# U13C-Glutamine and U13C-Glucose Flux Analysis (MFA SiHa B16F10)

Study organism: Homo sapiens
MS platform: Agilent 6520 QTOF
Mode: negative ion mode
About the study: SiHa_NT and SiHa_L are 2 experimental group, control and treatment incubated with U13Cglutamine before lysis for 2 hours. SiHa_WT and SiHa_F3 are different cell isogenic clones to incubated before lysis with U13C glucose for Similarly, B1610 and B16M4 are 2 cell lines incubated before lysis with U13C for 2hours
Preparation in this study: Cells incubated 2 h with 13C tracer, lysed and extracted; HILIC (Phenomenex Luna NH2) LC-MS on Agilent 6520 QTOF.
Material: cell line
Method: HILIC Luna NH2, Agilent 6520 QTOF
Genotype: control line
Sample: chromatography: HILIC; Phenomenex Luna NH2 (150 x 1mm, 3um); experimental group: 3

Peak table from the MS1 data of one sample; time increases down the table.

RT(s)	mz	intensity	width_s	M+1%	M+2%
2014	518.848	1.2e3	82	-	-
2014	332.271	1.2e3	21	-	-
2015	443.128	1.3e3	27	-	-
2015	209.065	1.2e3	6	-	-
2016	264.007	1.1e3	59	-	-
2017	325.028	1.6e3	33	-	-
2017	742.540	1.4e3	67	-	-
2019	330.915	1.1e3	35	-	-
2020	194.936	2.9e3	27	-	-
2021	261.058	1.2e3	34	-	-
2022	274.882	1.2e3	10	-	-
2022	312.985	1.0e3	32	-	-
2024	436.972	1.1e3	14	-	-
2027	440.869	1.5e3	8	-	-
2028	270.879	1.0e3	11	-	-
2033	209.066	1.3e3	8	-	-
2033	442.137	1.0e3	55	-	-
2035	214.914	1.0e3	40	-	-
2039	332.270	1.2e3	17	-	-
2041	257.925	1.7e3	49	-	-
2043	274.882	1.0e3	14	-	-
2045	326.032	1.6e3	8	-	-
2045	329.092	1.5e3	3	-	-
2050	177.040	2.0e3	108	-	-
2053	367.241	1.1e3	27	-	-
2054	270.881	1.1e3	25	-	-
2057	284.267	1.2e3	116	-	-
2058	249.032	2.1e3	31	-	-
2058	442.142	1.0e3	7	-	-
2060	176.929	1.3e3	17	-	-
2060	235.181	1.3e3	44	-	-
2060	134.973	1.1e3	27	-	-
2061	274.881	1.2e3	48	-	-
2062	819.600	1.1e3	48	-	-
2063	254.905	1.3e3	26	-	-
2064	434.968	1.1e3	16	-	-
2065	409.241	1.2e3	35	-	-
2068	235.179	1.5e3	13	-	-
2069	332.270	1.1e3	34	-	-
2070	176.928	1.2e3	10	-	-
2070	439.876	1.1e3	21	-	-
2071	367.243	1.3e3	21	-	-
2071	266.149	1.1e3	25	-	-
2076	465.152	1.4e3	8	-	-
2077	257.924	1.3e3	24	-	-
2077	171.138	1.1e3	67	-	-
2077	332.273	1.1e3	20	-	-
2080	474.844	1.7e3	11	-	-
2080	442.133	1.1e3	29	-	-
2080	270.883	1.1e3	4	-	-
2086	264.008	1.0e3	31	-	-
2087	249.031	2.1e3	13	-	-
2087	821.589	1.1e3	37	-	-
2087	259.922	1.1e3	79	-	-
2094	256.236	1.1e3	33	-	-
